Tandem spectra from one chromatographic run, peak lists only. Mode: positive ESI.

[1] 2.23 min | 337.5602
strong (>30%): 143.0666 244.0426
medium (5-30%): 84.0133 130.0032 136.0267 144.0708 147.0237 171.0514 227.0217 233.0474 245.0459 261.0307
weak (<5%): 116.0283

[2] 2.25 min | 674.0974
strong (>30%): 244.0372 504.0556 674.0977
medium (5-30%): 130.0001 136.0232 143.0627 147.0202 227.0169 233.0403 245.0396 261.0247 505.0581

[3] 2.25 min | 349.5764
strong (>30%): 143.0635 171.0478 183.0806 211.0646 217.0362 312.0739
medium (5-30%): 86.0640 116.0248 120.0207 120.0335 144.0667 191.0560 199.0331 256.0542 268.0651 294.0717 313.0739 318.0461
weak (<5%): 84.0116 212.0638 215.0577 300.0434

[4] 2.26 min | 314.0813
strong (>30%): 201.0424
medium (5-30%): 86.0610 98.0555 112.0665 155.0549 169.0646 197.0495 202.0442 314.0800
weak (<5%): 141.0810

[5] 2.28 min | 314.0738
strong (>30%): 155.0505 201.0375
medium (5-30%): 86.0581 98.0531 112.0630 169.0607 197.0455 202.0379 314.0724
weak (<5%): 141.0774

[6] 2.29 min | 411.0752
strong (>30%): 197.0395 215.0421 298.0417
medium (5-30%): 112.0607 153.0325 169.0565 181.0143 216.0444 299.0453 365.0905 411.0737
weak (<5%): 86.0560 98.0504 141.0742 294.0498

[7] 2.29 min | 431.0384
strong (>30%): 246.9995
medium (5-30%): 86.0561 157.0615 173.0143 248.0014 263.0204
weak (<5%): 185.0455

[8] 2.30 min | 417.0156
strong (>30%): 127.0256 155.0073 211.0438 302.0066
medium (5-30%): 86.0545 116.0144 120.0228 156.0091 263.0139 274.0247 303.0091 417.0153

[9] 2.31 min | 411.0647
strong (>30%): 153.0287 197.0345 215.0368 298.0341 411.0647
medium (5-30%): 86.0537 98.0484 112.0574 116.0142 141.0714 169.0533 181.0109 216.0389 294.0415 299.0369
weak (<5%): 365.0828

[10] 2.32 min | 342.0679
strong (>30%): 229.0401
medium (5-30%): 86.0518 183.0574 211.0377 230.0430 342.0679

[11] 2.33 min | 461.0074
strong (>30%): 229.0375
medium (5-30%): 157.0162 204.9954 230.0400 232.9763

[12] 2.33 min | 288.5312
strong (>30%): 110.0141 116.0102 223.0407 251.0219
medium (5-30%): 86.0512 111.0166 178.0424 252.0251
weak (<5%): 224.0435

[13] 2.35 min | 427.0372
strong (>30%): 195.0132 215.0292
medium (5-30%): 86.0515 127.0209 128.0407 139.0511 155.0013 167.0321 185.0344 213.0148 216.0314 272.0218 314.0110 409.0372 427.0376
weak (<5%): 185.0697

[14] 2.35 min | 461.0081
strong (>30%): 229.0373 251.0212
medium (5-30%): 86.0515 110.0139 120.0185 157.0165 178.0426 183.0561 204.9963 211.0354 217.0233 223.0411 230.0406 245.0023 316.0236
weak (<5%): 232.9764

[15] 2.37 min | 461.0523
strong (>30%): 110.0139 178.0433 223.0413 251.0226 461.0518
medium (5-30%): 86.0514 111.0163 120.0179 137.9946 183.0546 206.0234 211.0377 217.0230 224.0413 229.0390 245.0056 252.0252 316.0257 348.0256 433.0720
weak (<5%): 204.9971 434.0745

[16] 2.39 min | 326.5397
strong (>30%): 86.0518 185.0706 244.0055
medium (5-30%): 84.0008 129.9830 147.0010 169.0475 197.0285 213.0516 226.9873 245.0078 310.0554
weak (<5%): 186.0735

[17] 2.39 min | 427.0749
strong (>30%): 215.0295
medium (5-30%): 86.0521 128.0412 139.0513 155.0027 169.0469 183.0571 185.0348 185.0704 195.0141 197.0292 211.0371 213.0156 213.0506 216.0315 244.0059 272.0231 310.0554 425.0597
weak (<5%): 116.0099

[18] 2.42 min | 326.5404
strong (>30%): 86.0520 185.0711 244.0058
medium (5-30%): 84.0010 129.9831 147.0016 169.0477 197.0291 213.0518 226.9872 245.0081 310.0559

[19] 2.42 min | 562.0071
strong (>30%): 229.0390
medium (5-30%): 103.9998 130.0199 175.0188 184.9983 202.9995 230.0412 315.9734 360.0140
weak (<5%): 562.0069

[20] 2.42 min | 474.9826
strong (>30%): 229.0390
medium (5-30%): 170.9901 183.0548 218.9679 230.0416
weak (<5%): 86.0513 120.0181

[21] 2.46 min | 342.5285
strong (>30%): 86.0519 112.0294 169.0233 212.9805 214.0224 215.0301 229.0399 229.9978 243.0120
medium (5-30%): 120.0203 127.0215 132.9937 142.0260 155.0027 156.0151 157.0297 183.0574 186.0419 197.0042 217.0251 230.0403 311.0275

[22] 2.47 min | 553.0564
strong (>30%): 229.0405 229.9990 553.0580
medium (5-30%): 86.0523 120.0181 125.0073 166.9978 183.0564 184.0158 194.9791 211.0396 211.9956 230.0437 231.0003 239.0202 244.0070 244.9921 308.9892 325.0253 326.0167 343.0244 440.0302

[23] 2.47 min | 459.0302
strong (>30%): 169.0489 197.0296 229.0394 263.0067 360.0112 459.0305
medium (5-30%): 86.0519 98.0096 110.0159 116.0122 120.0188 125.9907 198.0332 215.0314 230.0439 264.0071 361.0148 430.0407
weak (<5%): 195.0151

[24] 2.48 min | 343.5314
strong (>30%): 142.0261 214.0226 229.0401
medium (5-30%): 86.0524 112.0300 120.0199 127.0221 155.0038 156.0166 157.0291 169.0234 183.0568 186.0413 197.0042 212.9799 215.0285 217.0247 229.9993 230.0428 243.0132 311.0276

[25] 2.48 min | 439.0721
strong (>30%): 211.0382 229.0402 326.0444 439.0716
medium (5-30%): 86.0524 98.0100 125.9904 183.0576 212.0406 230.0419 327.0464

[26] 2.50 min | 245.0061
strong (>30%): 120.0197 153.9962 245.0063
medium (5-30%): 152.9891 217.0253
weak (<5%): 98.0094 121.0227 137.0004 148.0003 154.9997 172.0252 218.0292

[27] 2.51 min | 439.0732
strong (>30%): 86.0524 183.0572 211.0389 229.0405 326.0444 439.0730
medium (5-30%): 98.0095 110.0151 116.0118 120.0197 212.0421 215.0326 230.0434 244.0073 327.0457
weak (<5%): 125.9918 184.0609 185.0697 213.0533

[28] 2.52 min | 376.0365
strong (>30%): 120.0200 229.0410 376.0365
medium (5-30%): 86.0525 217.0255 230.0429 245.0066

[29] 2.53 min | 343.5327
strong (>30%): 86.0530 214.0229 229.0402
medium (5-30%): 110.0150 112.0295 116.0121 120.0198 127.0239 132.0378 142.0257 142.0512 156.0125 157.0305 163.9989 169.0235 183.0221 186.0424 197.0057 212.9810 230.0447 251.0280 311.0296

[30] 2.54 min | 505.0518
strong (>30%): 229.0410
medium (5-30%): 86.0524 136.0076 230.0434 249.0360

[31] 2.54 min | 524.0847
strong (>30%): 169.0495 197.0303 310.0592 312.0365 409.0785
medium (5-30%): 86.0528 116.0118 120.0204 136.0073 170.0513 185.0730 198.0324 213.0539 215.0326 260.9940 263.0084 311.0622 313.0403 381.0970 410.0808 425.0658 524.0852

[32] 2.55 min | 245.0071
strong (>30%): 120.0202 245.0074
medium (5-30%): 98.0104 153.9967 217.0251
weak (<5%): 121.0233 152.9896 154.9985 172.0263

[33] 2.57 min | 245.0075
strong (>30%): 120.0202 153.9975 245.0069
medium (5-30%): 98.0099 217.0308
weak (<5%): 103.0006 121.0217 125.0084 152.9891 155.0002 172.0260

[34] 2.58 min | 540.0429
strong (>30%): 200.0403 215.0329
medium (5-30%): 86.0531 125.9918 141.0315 155.0411 183.0228 183.0583 195.0169 201.0427 211.0402 216.0347 228.0215 294.0372 308.0438 316.0312 409.0405 418.0359 537.0389
weak (<5%): 167.0357

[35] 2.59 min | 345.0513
strong (>30%): 86.0532 110.0160 116.0126 178.0458 223.0455 229.0419 251.0267
medium (5-30%): 111.0187 137.9970 165.9788 183.0591 206.0266 224.0481 230.0443 234.0090 252.0295
weak (<5%): 83.0183 217.0437

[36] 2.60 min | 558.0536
strong (>30%): 263.0091 360.0144
medium (5-30%): 264.0120 361.0166
weak (<5%): 171.0647

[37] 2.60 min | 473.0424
strong (>30%): 229.0416
medium (5-30%): 120.0204 217.0264 230.0442 245.0074 376.0377 473.0430

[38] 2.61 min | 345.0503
strong (>30%): 110.0157 116.0123 178.0447 223.0446 229.0411 251.0261
medium (5-30%): 86.0525 111.0172 137.9969 165.9786 183.0585 217.0415 224.0469 230.0432 234.0080 252.0291
weak (<5%): 206.0253 211.0384 319.0551

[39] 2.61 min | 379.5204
strong (>30%): 102.0033 118.0267 120.0208 143.0466 171.0278 199.0099 217.0258 226.9904 229.0044 245.0073 268.0323 344.0116
medium (5-30%): 84.0016 141.0322 169.0125 183.0224 218.0301 229.0405 246.0094 247.0071 316.0093 326.0101

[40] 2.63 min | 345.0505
strong (>30%): 110.0155 116.0128 178.0455 223.0456 229.0427 251.0253
medium (5-30%): 86.0532 117.0169 128.0428 148.0031 165.9781 183.0582 211.0409 214.0221 230.0440 230.9997 233.0161 234.0097 248.9738 261.0004
weak (<5%): 220.9918 252.0310

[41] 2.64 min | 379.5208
strong (>30%): 102.0038 118.0269 120.0205 143.0463 171.0271 217.0271 226.9907 229.0052 245.0069 268.0333 344.0129
medium (5-30%): 84.0014 86.0529 169.0153 169.0499 183.0222 199.0096 244.0087 247.0111 326.0076 342.0135 345.0144

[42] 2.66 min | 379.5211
strong (>30%): 86.0526 102.0031 110.0168 116.0125 118.0271 120.0210 143.0462 171.0276 217.0251 226.9891 229.0078 229.0417 244.0093 245.0068 344.0133
medium (5-30%): 147.0010 169.0494 185.0708 194.0274 218.0293 268.0335 373.9972

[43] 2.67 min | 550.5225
strong (>30%): 136.0079 230.0003
medium (5-30%): 120.0207 127.0232 132.9941 155.0046 183.0587 212.9819 217.0263 231.0031 235.0282 245.0078 263.0107 337.0584 365.0390
weak (<5%): 252.0103 360.0151 366.0429

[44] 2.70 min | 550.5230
strong (>30%): 230.0009
medium (5-30%): 127.0234 136.0081 155.0051 183.0594 212.9825 217.0274 231.0031 235.0287 245.0089 263.0103 337.0583 365.0399
weak (<5%): 120.0213 132.9953 366.0429

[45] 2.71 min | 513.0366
strong (>30%): 171.0647 244.9942
medium (5-30%): 84.0021 86.0535 101.0210 118.0270 120.0209 125.9921 169.0512 195.0168 197.0316 199.0105 199.0458 217.0276 226.9911 245.9977 326.0092 342.0156 344.0133 455.0421 472.0614 486.0314

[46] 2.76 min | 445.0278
strong (>30%): 136.0085 229.0433 235.0299 383.0421 399.0081
medium (5-30%): 86.0535 118.9907 120.0208 127.0233 137.0107 155.0053 217.0281 230.0459 236.0309 245.0090 263.0106 286.0363 384.0455 400.0142
weak (<5%): 218.0300 360.0158

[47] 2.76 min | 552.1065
strong (>30%): 229.0434 552.1059
medium (5-30%): 86.0530 183.0598 211.0409 230.0015 230.0451 324.0713 342.0726 439.0812

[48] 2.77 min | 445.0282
strong (>30%): 136.0087 229.0436 235.0300 383.0426 399.0101
medium (5-30%): 86.0539 120.0213 127.0239 137.0109 155.0057 217.0274 218.0309 230.0465 236.0327 245.0091 263.0106 286.0368 384.0451 400.0110
weak (<5%): 91.0094 118.9906 360.0179

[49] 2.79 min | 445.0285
strong (>30%): 136.0092 229.0440 235.0297 383.0432
medium (5-30%): 86.0542 120.0212 127.0243 137.0119 155.0051 217.0287 230.0462 236.0324 245.0104 263.0122 286.0388 384.0455 399.0084 400.0126
weak (<5%): 116.0136 337.0593 360.0172

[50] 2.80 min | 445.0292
strong (>30%): 136.0094 229.0427 235.0304 383.0430 399.0095
medium (5-30%): 86.0524 116.0150 118.9902 120.0213 127.0242 137.0103 155.0068 183.0587 217.0281 230.0457 245.0110 263.0109 264.0123 286.0367 360.0155 384.0465 400.0127

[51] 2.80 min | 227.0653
strong (>30%): 86.0536 227.0656
medium (5-30%): 98.0489 154.0839 182.0675 199.0815
weak (<5%): 87.0570 97.0177 112.0607 114.0354 115.0364 122.0323 181.0172 183.0035 208.9898 210.9453

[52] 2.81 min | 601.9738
strong (>30%): 116.0129 167.0001 217.0283 245.0092 339.9680 360.0179 458.9850 486.9662
medium (5-30%): 120.0216 159.9729 214.9811 218.0301 229.0445 230.0038 246.0140 263.0130 329.0237 340.9717 361.0201 459.9853 487.9673 601.9764

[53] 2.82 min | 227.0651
strong (>30%): 86.0538 227.0653
medium (5-30%): 114.0355 154.0847 182.0647 199.0819
weak (<5%): 181.0857 200.0931

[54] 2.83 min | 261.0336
strong (>30%): 120.0222 261.0341
medium (5-30%): 86.0531 91.0099 105.0185 114.0360 121.0230 188.0527 216.0341 233.0527
weak (<5%): 132.0187 189.0609

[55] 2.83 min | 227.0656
strong (>30%): 86.0539 182.0658 227.0659
medium (5-30%): 114.0352 154.0837 183.0673 199.0860
weak (<5%): 96.0354 98.0488 112.0534 122.9986 125.0113 153.9736 155.0807 181.9928 182.0178 200.0867 208.9614

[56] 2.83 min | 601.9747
strong (>30%): 116.0138 166.9998 217.0283 245.0082 339.9684 360.0175 458.9850 486.9670
medium (5-30%): 86.0545 120.0224 136.0096 155.0076 218.0299 229.0436 230.0014 246.0100 263.0118 340.9723 361.0206 459.9867 487.9662 601.9764

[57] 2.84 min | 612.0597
strong (>30%): 173.9818 199.0486 244.9965 259.0312 287.0123 344.0164
medium (5-30%): 86.0534 120.0214 171.0665 197.0334 199.0111 217.0290 226.9935 288.0150 296.0538 298.0689 342.0166 345.0181 395.0757 455.0464 583.0431 584.0463

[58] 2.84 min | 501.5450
strong (>30%): 86.0539 136.0094 185.0758 213.0568 229.0443 383.0448
medium (5-30%): 120.0228 127.0248 137.0115 155.0064 183.0607 186.0781 217.0273 230.0470 233.0150 245.0103 260.9981 286.0396 376.0416 384.0458 399.0111 407.9944

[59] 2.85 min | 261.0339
strong (>30%): 86.0535 120.0225 233.0530 261.0334
medium (5-30%): 103.0008 114.0332 132.0214 170.0209 188.0532 216.0346 220.0016 234.0550
weak (<5%): 91.0103 105.0175 113.9853

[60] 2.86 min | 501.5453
strong (>30%): 86.0545 136.0096 185.0745 229.0445 383.0452
medium (5-30%): 116.0115 120.0238 127.0242 137.0103 155.0052 171.0653 213.0580 217.0291 230.0505 245.0108 260.9996 286.0378 360.0195 376.0445 384.0486 399.0095
weak (<5%): 214.0586

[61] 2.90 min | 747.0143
strong (>30%): 233.0167 260.9980 376.0063 469.0209 632.0062
medium (5-30%): 86.0543 116.0142 120.0227 136.0098 231.0014 234.0193 262.0013 279.0011 360.0177 377.0098 470.0237 604.0241 605.0277 633.0070
weak (<5%): 372.0142 441.0382 489.0381

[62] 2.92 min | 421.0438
strong (>30%): 151.0502 207.0139 215.0362
medium (5-30%): 179.0320 208.0173 216.0387
weak (<5%): 152.0525

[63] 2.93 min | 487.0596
strong (>30%): 132.0168 188.0536 215.0364 273.0299 374.0279 487.0598
medium (5-30%): 105.0180 116.0138 120.0213 189.0562 216.0381 229.0240 245.0468 272.0294 274.0275 370.0358 375.0293
weak (<5%): 117.0012 130.0032 144.0116 145.0201 441.0700

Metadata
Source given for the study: Escherichia coli
Acquired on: maXis 4G
Preparation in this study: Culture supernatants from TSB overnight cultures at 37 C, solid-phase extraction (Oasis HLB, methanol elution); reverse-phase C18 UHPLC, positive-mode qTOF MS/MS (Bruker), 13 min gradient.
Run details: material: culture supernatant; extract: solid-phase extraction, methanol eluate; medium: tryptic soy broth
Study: AMG Bloom Attack
